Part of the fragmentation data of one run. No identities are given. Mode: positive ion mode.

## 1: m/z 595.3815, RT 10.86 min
113.062 7, 177.106 6, 184.887 16,
186.085 7, 200.981 9, 215.091 7,
215.120 7, 226.948 7, 230.129 7,
270.977 7, 294.942 12, 388.844 6,
390.956 7, 457.838 7, 461.897 7,
482.744 11, 508.296 7, 525.287 13,
526.290 8, 531.355 7, 538.587 7,
547.258 7, 592.383 7, 592.419 9,
593.139 7, 593.498 7, 593.546 7,
595.379 100

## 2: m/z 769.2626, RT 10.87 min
158.962 36, 226.952 100, 294.935 40,
337.099 50, 359.871 45, 375.266 46,
430.919 69, 497.313 36, 497.353 38,
498.903 60, 561.886 36, 566.891 84,
629.715 40, 634.877 98, 686.453 38,
689.485 46, 693.429 39, 702.861 46,
707.222 38, 714.216 36, 726.131 36,
732.490 39, 732.968 38, 748.738 38,
754.502 48, 765.534 50, 766.534 41,
767.509 41

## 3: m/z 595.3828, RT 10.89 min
91.992 10, 173.081 14, 174.084 11,
226.949 23, 254.278 9, 259.163 12,
287.140 16, 320.862 16, 362.928 10,
388.109 8, 394.883 9, 456.847 9,
460.888 10, 484.569 8, 499.918 8,
525.290 18, 526.291 24, 536.884 10,
547.263 9, 547.347 9, 548.267 9,
562.868 9, 592.417 9, 592.669 8,
592.897 9, 593.366 9, 593.377 8,
595.380 100

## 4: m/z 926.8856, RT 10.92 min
117.093 5, 226.951 9, 245.956 5,
254.875 6, 306.270 5, 316.695 7,
343.993 6, 352.815 6, 375.243 5,
419.266 5, 433.286 6, 455.330 5,
462.197 5, 487.114 7, 490.321 5,
494.414 5, 494.565 100, 495.568 35,
496.569 11, 508.570 11, 510.547 5,
605.927 6, 627.435 6, 795.507 5,
803.816 5, 859.550 6, 891.605 8,
922.014 6

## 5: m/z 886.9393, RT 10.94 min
172.110 8, 173.117 8, 226.949 13,
228.965 7, 302.191 9, 333.211 8,
353.238 9, 362.930 10, 430.907 8,
438.505 8, 451.333 8, 455.312 100,
456.316 18, 472.294 7, 476.299 8,
482.303 9, 494.562 12, 496.347 7,
498.891 12, 563.374 9, 569.360 9,
621.402 9, 684.457 8, 709.427 8,
729.354 7, 770.516 7, 793.534 8,
886.933 10

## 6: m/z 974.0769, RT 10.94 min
158.963 8, 226.950 29, 228.977 6,
270.135 6, 294.935 11, 362.925 12,
370.949 6, 406.965 7, 430.903 9,
432.867 6, 433.907 10, 493.999 7,
494.562 100, 495.569 53, 495.673 7,
496.571 10, 498.842 6, 498.908 8,
541.353 7, 563.364 6, 566.877 8,
702.858 8, 770.842 10, 838.840 12,
839.484 8, 860.567 7, 891.849 7,
904.583 8

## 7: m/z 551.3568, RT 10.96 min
144.930 7, 155.071 11, 165.128 8,
172.037 9, 199.095 7, 200.095 11,
241.081 9, 254.283 9, 265.268 8,
265.960 9, 268.296 7, 298.309 9,
310.959 7, 313.178 8, 327.140 9,
362.930 8, 413.269 8, 428.185 8,
432.847 8, 451.233 7, 469.185 8,
481.261 29, 485.828 9, 504.240 9,
506.531 8, 536.585 8, 549.236 9,
551.355 100

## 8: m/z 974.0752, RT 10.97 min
226.953 28, 294.938 13, 362.926 14,
384.917 9, 430.912 34, 431.913 12,
433.866 9, 438.494 8, 441.304 8,
479.449 9, 480.486 7, 491.394 9,
494.565 100, 495.566 67, 496.567 17,
498.910 13, 538.565 9, 566.879 17,
635.884 11, 656.439 7, 673.880 8,
702.875 8, 838.838 15, 840.497 9,
906.822 9, 951.067 9, 956.057 7,
970.437 10

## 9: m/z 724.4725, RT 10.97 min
139.072 33, 192.123 30, 226.950 50,
247.178 30, 257.079 30, 265.959 31,
291.229 45, 294.951 35, 310.212 33,
352.793 33, 373.730 33, 382.235 31,
433.862 32, 448.923 36, 504.830 33,
543.509 37, 562.855 30, 593.397 31,
670.433 34, 705.495 44, 706.949 35,
706.980 33, 707.221 100, 707.471 82,
707.722 43, 708.213 33, 708.289 40,
722.492 31

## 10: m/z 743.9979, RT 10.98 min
158.963 26, 226.947 27, 228.953 23,
265.963 29, 332.220 17, 420.889 17,
430.919 17, 445.958 17, 469.926 22,
488.982 16, 537.908 18, 577.366 18,
605.900 18, 606.530 22, 672.624 19,
679.444 19, 687.227 25, 695.973 16,
706.678 16, 707.215 25, 707.459 26,
716.473 17, 728.461 16, 741.482 66,
741.602 19, 741.996 18, 742.463 26,
743.997 100

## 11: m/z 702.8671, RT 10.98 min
158.964 19, 179.117 13, 226.951 71,
227.163 18, 244.162 13, 263.164 14,
265.961 15, 271.077 21, 295.212 12,
325.213 12, 362.929 26, 387.932 14,
424.769 14, 430.914 100, 431.914 16,
498.904 41, 503.730 13, 563.382 21,
566.893 20, 670.932 19, 679.482 13,
681.719 12, 681.953 12, 699.453 17,
699.692 21, 699.945 14, 700.581 31,
702.869 14

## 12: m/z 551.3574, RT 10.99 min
122.094 9, 129.989 9, 218.070 11,
226.959 11, 232.891 17, 243.108 10,
259.247 11, 282.822 10, 287.136 11,
287.167 11, 305.101 9, 334.218 10,
338.137 10, 405.216 10, 413.879 9,
465.244 20, 481.258 19, 493.555 10,
503.260 11, 503.346 11, 505.267 11,
506.051 10, 508.545 9, 534.519 9,
549.335 9, 549.391 15, 549.477 9,
551.355 100

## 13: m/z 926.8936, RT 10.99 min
186.091 5, 226.954 23, 227.198 6,
230.144 7, 281.939 7, 295.188 8,
309.185 6, 397.251 5, 398.235 6,
401.930 5, 447.292 6, 458.528 6,
471.917 5, 494.563 100, 494.988 5,
495.569 43, 496.586 8, 522.565 5,
536.644 6, 556.859 6, 642.424 6,
719.867 6, 855.640 6, 889.983 7,
901.607 6, 923.021 8, 923.698 6,
923.948 7

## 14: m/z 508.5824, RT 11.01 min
122.096 7, 134.999 8, 158.963 11,
169.084 10, 170.095 10, 184.889 10,
185.103 7, 192.832 11, 218.072 9,
256.302 12, 270.315 9, 282.318 10,
291.883 8, 323.395 8, 339.008 8,
359.202 10, 362.344 9, 421.217 14,
437.231 17, 439.146 9, 442.293 13,
474.774 13, 480.523 9, 505.396 8,
505.463 9, 506.385 8, 506.569 12,
508.579 100

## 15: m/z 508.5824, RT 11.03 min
156.175 6, 156.935 6, 158.961 6,
184.019 6, 185.123 5, 218.117 5,
226.954 11, 257.095 5, 282.321 6,
285.335 5, 422.213 5, 426.851 5,
433.240 6, 433.741 6, 437.257 6,
438.244 6, 439.234 5, 441.294 12,
442.293 9, 444.317 6, 460.525 7,
476.872 6, 491.490 5, 492.557 7,
505.281 6, 506.234 7, 506.341 8,
508.581 100

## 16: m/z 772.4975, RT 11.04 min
133.089 12, 140.958 12, 158.964 14,
163.083 13, 226.952 100, 293.222 12,
301.196 13, 359.203 12, 362.929 17,
369.896 15, 430.914 26, 566.890 18,
599.862 14, 607.422 12, 634.874 41,
640.408 12, 702.842 20, 702.880 14,
732.986 12, 754.756 17, 768.557 14,
769.017 35, 769.273 42, 769.503 25,
769.758 42, 770.176 17, 770.465 15,
772.491 55

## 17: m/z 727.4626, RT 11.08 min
144.054 8, 158.965 10, 186.123 9,
200.953 8, 226.953 23, 257.187 9,
257.826 9, 266.179 9, 330.872 10,
346.234 9, 422.884 9, 456.832 8,
488.767 8, 501.308 10, 524.821 9,
592.797 9, 621.423 8, 623.722 11,
657.362 11, 685.418 10, 687.954 8,
693.965 8, 706.716 9, 706.952 10,
707.214 9, 707.462 9, 725.583 10,
727.458 100

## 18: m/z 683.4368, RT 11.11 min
181.124 6, 209.046 7, 226.945 10,
230.109 6, 242.932 7, 255.098 6,
279.243 7, 294.922 7, 320.865 6,
355.067 13, 406.320 6, 422.783 7,
432.844 6, 460.275 9, 474.733 8,
486.281 6, 539.360 7, 559.268 8,
597.322 6, 613.350 12, 614.352 6,
615.341 18, 679.457 7, 679.493 7,
680.440 12, 680.957 7, 681.727 8,
683.435 100

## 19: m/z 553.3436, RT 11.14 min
128.959 5, 143.069 4, 171.062 4,
223.137 5, 226.957 5, 271.138 4,
287.152 7, 296.267 5, 300.154 4,
350.950 5, 362.937 5, 375.198 4,
386.160 5, 441.217 7, 464.518 5,
465.258 4, 469.220 4, 492.548 5,
497.281 100, 498.283 43, 499.281 10,
533.327 4, 550.333 4, 550.548 5,
550.590 5, 550.641 6, 551.358 51,
551.631 6

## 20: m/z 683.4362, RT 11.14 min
105.070 5, 150.126 5, 172.108 7,
226.950 5, 267.972 7, 271.079 5,
318.285 5, 341.014 6, 359.035 4,
429.096 5, 431.784 6, 435.220 5,
447.938 4, 525.346 5, 525.871 6,
529.002 6, 613.341 6, 619.347 5,
637.573 5, 647.871 5, 650.426 6,
650.932 5, 657.935 5, 679.244 5,
681.186 5, 681.450 9, 681.530 14,
683.437 100

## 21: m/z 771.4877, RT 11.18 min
122.097 27, 143.117 10, 158.964 28,
226.950 42, 265.955 11, 270.931 10,
430.916 31, 494.568 15, 498.905 41,
524.848 11, 562.369 10, 566.888 17,
605.722 11, 607.395 12, 634.879 19,
717.253 11, 756.444 12, 756.893 12,
757.299 10, 758.246 20, 768.514 10,
768.689 11, 769.013 19, 769.257 37,
769.449 12, 769.506 39, 769.768 16,
771.486 100

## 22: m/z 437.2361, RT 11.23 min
129.985 4, 157.077 4, 173.067 4,
184.889 4, 185.886 5, 225.178 4,
232.090 3, 252.881 7, 266.959 5,
284.281 4, 299.303 4, 300.965 3,
320.861 6, 322.867 5, 333.343 5,
345.812 4, 357.693 5, 371.169 5,
371.211 4, 376.347 3, 432.284 4,
433.133 4, 434.198 4, 434.260 4,
435.148 3, 435.219 4, 435.734 5,
437.234 100

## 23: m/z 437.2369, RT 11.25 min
129.985 3, 184.887 6, 189.065 3,
199.216 3, 214.272 4, 226.949 3,
232.979 3, 246.054 3, 252.876 3,
299.127 3, 320.870 3, 329.228 3,
353.104 3, 362.698 3, 371.092 3,
371.161 3, 372.170 3, 376.803 4,
390.863 3, 395.382 3, 397.184 3,
397.216 3, 422.374 3, 430.908 4,
434.713 4, 435.222 3, 435.293 4,
437.237 100

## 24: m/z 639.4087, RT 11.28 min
129.985 6, 146.998 7, 159.967 7,
171.067 6, 191.150 7, 197.979 8,
232.069 6, 255.108 6, 265.966 6,
283.262 6, 301.169 6, 375.194 7,
408.267 7, 429.281 7, 432.877 6,
445.170 6, 499.688 9, 502.896 6,
555.875 6, 569.318 8, 570.327 8,
574.473 6, 591.288 8, 597.321 7,
636.613 6, 637.431 8, 637.473 8,
639.408 100

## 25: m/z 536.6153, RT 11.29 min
129.988 17, 158.964 8, 165.015 8,
168.999 11, 216.100 9, 226.950 16,
253.264 9, 256.311 8, 265.965 11,
266.959 9, 270.313 11, 273.796 9,
282.311 8, 347.083 9, 366.704 9,
402.246 10, 404.268 10, 455.309 9,
467.166 9, 478.532 11, 494.520 12,
495.531 15, 534.344 9, 534.467 11,
534.559 14, 534.596 10, 534.849 9,
536.617 100

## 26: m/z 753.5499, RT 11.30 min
119.050 13, 158.961 19, 204.117 11,
226.951 15, 251.194 11, 313.280 14,
368.229 16, 397.303 11, 399.269 12,
469.276 11, 497.311 32, 525.338 16,
555.372 18, 584.404 19, 618.722 14,
641.417 12, 650.410 12, 683.274 11,
695.723 12, 696.726 15, 711.396 13,
732.488 12, 732.987 11, 733.230 11,
736.964 12, 750.871 13, 751.522 12,
753.547 100

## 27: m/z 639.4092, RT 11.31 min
161.134 6, 185.128 5, 202.129 5,
221.134 5, 228.964 7, 240.265 5,
243.115 6, 265.970 9, 268.307 5,
283.258 5, 285.305 5, 311.282 5,
387.304 7, 393.204 9, 401.364 5,
414.917 5, 490.322 4, 496.840 5,
553.231 5, 569.316 11, 570.318 4,
574.513 5, 633.803 6, 635.468 4,
636.964 5, 637.309 4, 637.536 7,
639.408 100

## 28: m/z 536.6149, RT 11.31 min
199.098 7, 200.959 7, 226.950 9,
265.963 28, 284.341 9, 285.335 7,
336.924 14, 348.159 7, 363.156 7,
363.782 8, 401.938 9, 447.215 13,
448.219 8, 463.272 7, 464.292 8,
469.134 9, 469.312 9, 481.243 9,
492.558 13, 494.529 14, 497.372 7,
507.230 7, 520.578 11, 532.476 8,
533.262 8, 533.487 7, 534.552 12,
536.613 100

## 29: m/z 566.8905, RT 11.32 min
90.974 7, 107.072 8, 123.097 7,
158.962 25, 226.950 100, 232.126 7,
265.963 11, 287.136 15, 294.940 30,
299.151 8, 336.935 7, 362.926 61,
363.926 9, 364.929 8, 413.264 7,
430.913 39, 432.934 9, 432.967 6,
448.472 6, 492.544 7, 522.570 7,
550.481 7, 564.357 8, 564.484 12,
564.605 11, 565.273 8, 565.337 17,
565.350 20

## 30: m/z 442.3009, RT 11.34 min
138.055 18, 184.044 24, 201.091 22,
229.113 18, 231.184 21, 243.121 20,
256.922 19, 269.064 23, 271.124 26,
275.111 23, 284.183 23, 305.118 21,
315.110 22, 325.134 33, 374.188 19,
378.013 19, 379.074 24, 385.979 21,
398.295 22, 418.170 22, 431.258 19,
435.206 23, 439.176 18, 439.243 19,
439.501 100, 440.478 22, 440.508 33,
442.298 33

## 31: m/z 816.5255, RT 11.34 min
164.088 16, 187.127 20, 200.956 16,
209.034 16, 226.955 27, 229.101 17,
248.199 16, 297.209 16, 306.688 18,
381.247 17, 430.909 19, 488.868 17,
515.836 19, 628.742 20, 651.456 27,
733.170 17, 734.415 17, 753.544 35,
769.284 17, 780.031 17, 780.765 16,
805.781 21, 812.184 21, 813.544 18,
814.463 19, 814.540 21, 814.658 19,
816.525 100

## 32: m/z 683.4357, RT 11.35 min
122.094 3, 133.092 4, 147.101 4,
199.132 4, 226.951 11, 429.088 6,
430.906 5, 430.936 4, 482.776 4,
494.558 4, 583.467 4, 596.402 5,
605.416 4, 613.336 6, 614.758 4,
651.934 4, 658.235 4, 661.246 3,
664.447 4, 670.269 4, 670.794 4,
670.975 4, 679.416 6, 679.466 6,
680.554 3, 681.406 9, 681.457 7,
683.434 100

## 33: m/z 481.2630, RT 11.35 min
188.065 6, 188.103 7, 226.251 6,
228.279 6, 242.278 5, 246.960 6,
256.263 9, 271.311 5, 293.164 4,
335.749 4, 349.233 5, 376.776 5,
393.117 5, 395.278 5, 395.710 7,
413.267 5, 414.277 5, 437.231 6,
438.489 5, 439.131 5, 441.292 20,
442.303 4, 463.246 6, 474.299 5,
479.248 21, 479.323 5, 479.447 4,
481.261 100

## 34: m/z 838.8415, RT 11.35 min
64.011 10, 103.076 13, 158.964 14,
195.971 11, 200.948 12, 226.951 100,
293.209 12, 293.966 10, 317.209 11,
340.216 11, 362.932 13, 372.231 10,
498.900 19, 511.375 13, 566.887 21,
608.384 10, 634.877 15, 635.834 17,
702.863 31, 721.485 10, 730.801 10,
751.471 11, 770.848 17, 771.491 14,
806.020 10, 809.272 11, 827.571 13,
827.995 10

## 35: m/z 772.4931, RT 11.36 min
199.132 17, 226.953 100, 227.947 14,
294.939 16, 362.927 30, 430.912 22,
469.923 17, 498.908 32, 525.356 15,
566.875 16, 634.877 24, 686.958 15,
702.861 15, 721.737 13, 728.076 13,
732.992 16, 733.774 17, 757.702 14,
758.504 25, 758.773 15, 765.388 14,
769.009 15, 769.258 35, 769.512 46,
769.757 44, 770.007 23, 770.514 17,
772.490 77

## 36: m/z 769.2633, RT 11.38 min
158.963 10, 177.113 11, 226.951 100,
294.941 10, 321.193 11, 362.925 17,
420.279 10, 430.915 14, 460.288 11,
477.298 11, 494.564 15, 498.911 14,
566.891 15, 634.881 19, 635.422 12,
635.961 13, 638.946 10, 696.749 11,
702.872 16, 703.866 13, 732.483 14,
732.720 13, 732.995 12, 754.488 10,
765.558 11, 766.516 12, 767.498 13,
769.272 40

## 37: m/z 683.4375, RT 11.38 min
158.964 6, 192.132 9, 226.952 13,
243.945 6, 265.962 8, 266.193 8,
342.011 7, 363.908 6, 369.316 6,
432.261 7, 437.224 7, 437.278 7,
461.301 8, 532.354 6, 587.441 7,
605.445 13, 613.337 8, 615.332 9,
641.570 8, 642.407 7, 646.388 7,
670.451 8, 670.951 9, 679.575 10,
680.571 9, 681.397 10, 681.449 9,
683.436 100

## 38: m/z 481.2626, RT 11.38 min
123.077 6, 186.181 7, 198.187 9,
233.916 6, 243.274 7, 256.286 7,
284.312 7, 285.289 7, 313.101 6,
345.913 6, 377.245 6, 411.173 9,
411.237 9, 413.266 7, 438.464 7,
441.301 21, 442.298 14, 449.713 6,
462.301 8, 465.508 6, 478.318 7,
478.468 6, 478.505 6, 479.472 6,
481.265 100

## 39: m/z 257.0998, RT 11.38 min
90.978 7, 213.135 7, 254.260 6,
255.192 6, 257.100 100

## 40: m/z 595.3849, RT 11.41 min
113.020 6, 155.071 6, 158.961 6,
184.890 9, 200.108 6, 226.953 30,
239.960 6, 253.214 7, 287.141 6,
294.933 6, 318.164 6, 339.311 7,
369.223 6, 375.198 7, 381.388 6,
391.210 7, 492.555 8, 494.563 10,
509.279 6, 525.290 16, 526.295 6,
537.587 6, 548.294 6, 549.549 6,
560.346 6, 565.384 6, 593.820 7,
595.381 100

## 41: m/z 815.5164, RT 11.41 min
157.120 10, 158.963 12, 200.953 16,
226.949 33, 257.095 11, 266.180 11,
327.083 12, 358.216 12, 377.225 10,
382.021 15, 397.430 11, 493.841 16,
494.558 14, 585.878 10, 635.423 12,
733.479 11, 743.761 10, 758.028 11,
758.255 11, 764.518 10, 769.496 11,
770.297 12, 780.299 10, 795.528 13,
798.292 13, 811.958 10, 812.560 10,
815.510 100

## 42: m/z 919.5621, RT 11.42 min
175.136 6, 226.949 22, 236.155 5,
257.139 6, 265.960 5, 330.876 5,
430.912 6, 448.299 5, 469.323 7,
503.244 6, 591.261 18, 592.269 6,
677.288 6, 779.553 10, 780.564 8,
787.804 6, 811.277 6, 831.547 6,
832.544 10, 833.537 9, 855.583 6,
871.555 7, 873.066 5, 875.568 7,
901.530 8, 904.111 6, 916.855 7,
919.561 100

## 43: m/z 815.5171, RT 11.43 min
158.960 16, 200.953 16, 251.165 9,
257.836 8, 296.942 8, 306.190 9,
314.178 9, 362.934 17, 371.160 9,
379.248 8, 384.273 9, 396.260 8,
420.943 8, 438.280 8, 453.052 12,
455.310 9, 483.309 9, 605.888 9,
770.516 9, 774.482 9, 782.534 9,
783.191 9, 783.509 9, 794.763 9,
795.034 8, 795.285 9, 812.280 9,
815.514 100

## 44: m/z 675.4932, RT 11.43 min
139.077 8, 180.990 7, 226.950 17,
287.224 7, 326.276 7, 333.942 6,
342.050 7, 348.249 12, 373.284 10,
401.939 10, 435.275 11, 438.197 7,
453.061 6, 469.918 11, 498.980 6,
542.437 10, 546.324 7, 588.461 9,
589.464 8, 606.531 12, 613.483 10,
622.902 8, 628.588 7, 649.765 8,
661.431 7, 672.458 8, 673.553 8,
675.490 100

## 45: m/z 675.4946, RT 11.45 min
90.976 8, 128.031 8, 158.964 12,
162.872 8, 197.971 8, 200.096 8,
200.951 8, 265.963 8, 294.222 9,
311.163 10, 348.262 8, 355.329 12,
357.230 8, 362.921 11, 401.935 9,
435.278 22, 436.293 10, 469.932 11,
526.463 8, 562.892 8, 588.464 17,
589.464 23, 607.589 10, 608.590 8,
658.482 9, 673.368 9, 673.523 9,
675.489 100

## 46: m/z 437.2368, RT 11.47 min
97.101 2, 111.115 3, 112.112 3,
135.002 3, 140.104 2, 141.164 3,
149.024 2, 184.886 2, 230.991 3,
252.872 2, 254.977 3, 256.282 3,
298.986 3, 307.124 3, 320.865 3,
329.108 2, 375.070 2, 388.849 2,
389.314 2, 400.722 2, 407.463 3,
433.038 2, 434.258 2, 434.294 3,
434.756 5, 435.189 3, 435.259 2,
437.238 100

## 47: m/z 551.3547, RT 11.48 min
209.040 8, 226.940 7, 256.259 7,
282.311 7, 331.170 8, 347.127 7,
413.265 7, 426.256 7, 430.907 9,
465.232 6, 477.338 6, 481.264 33,
482.255 7, 483.274 6, 494.557 6,
509.055 6, 519.821 6, 524.282 7,
531.439 8, 534.577 7, 548.387 6,
548.503 6, 548.586 10, 549.170 7,
549.296 12, 549.351 9, 549.583 14,
551.354 100

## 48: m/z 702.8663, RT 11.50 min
158.996 22, 226.999 89, 228.289 10,
253.222 10, 272.902 11, 295.003 14,
363.003 32, 364.006 18, 375.327 9,
402.034 11, 431.005 100, 459.402 10,
470.023 12, 499.006 37, 500.011 12,
567.008 30, 635.002 17, 635.562 15,
678.619 10, 683.601 10, 690.289 12,
699.531 9, 699.612 27, 699.713 19,
699.832 11, 700.116 13, 700.557 18,
700.721 15

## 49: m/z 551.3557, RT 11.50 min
122.091 33, 122.129 39, 142.969 39,
243.179 42, 282.331 25, 298.343 29,
324.289 29, 331.174 27, 332.251 26,
336.225 26, 349.332 27, 350.092 29,
400.165 27, 449.052 26, 474.391 33,
481.361 100, 504.369 26, 505.364 27,
510.660 31, 515.914 44, 524.581 38,
533.554 28, 536.473 26, 547.590 29,
548.452 28, 548.952 27, 549.340 29,
549.478 26

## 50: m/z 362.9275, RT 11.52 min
130.012 4, 136.141 5, 158.995 77,
159.118 7, 159.999 5, 161.049 5,
187.101 5, 227.000 100, 227.998 9,
230.012 5, 231.127 4, 238.948 5,
243.154 5, 303.073 6, 305.225 6,
318.230 6, 323.035 4, 360.219 5,
360.343 4, 361.051 6, 361.220 9,
361.313 16

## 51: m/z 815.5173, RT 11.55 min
63.057 9, 122.098 10, 158.958 10,
197.973 10, 200.950 9, 216.922 10,
226.947 13, 252.118 9, 398.743 10,
425.762 9, 497.322 12, 528.912 9,
540.885 14, 634.583 10, 634.899 10,
651.450 9, 754.828 10, 758.003 10,
758.266 13, 784.037 13, 784.238 10,
787.300 11, 794.880 14, 795.015 10,
795.289 17, 795.528 10, 798.020 10,
815.511 100

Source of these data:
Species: Cyanobacteria
Instrument: maXis
Preparation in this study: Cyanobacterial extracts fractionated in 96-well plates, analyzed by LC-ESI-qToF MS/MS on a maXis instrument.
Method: LC-ESI-qToF MS/MS, maXis
Data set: Cyanobacteria
Repository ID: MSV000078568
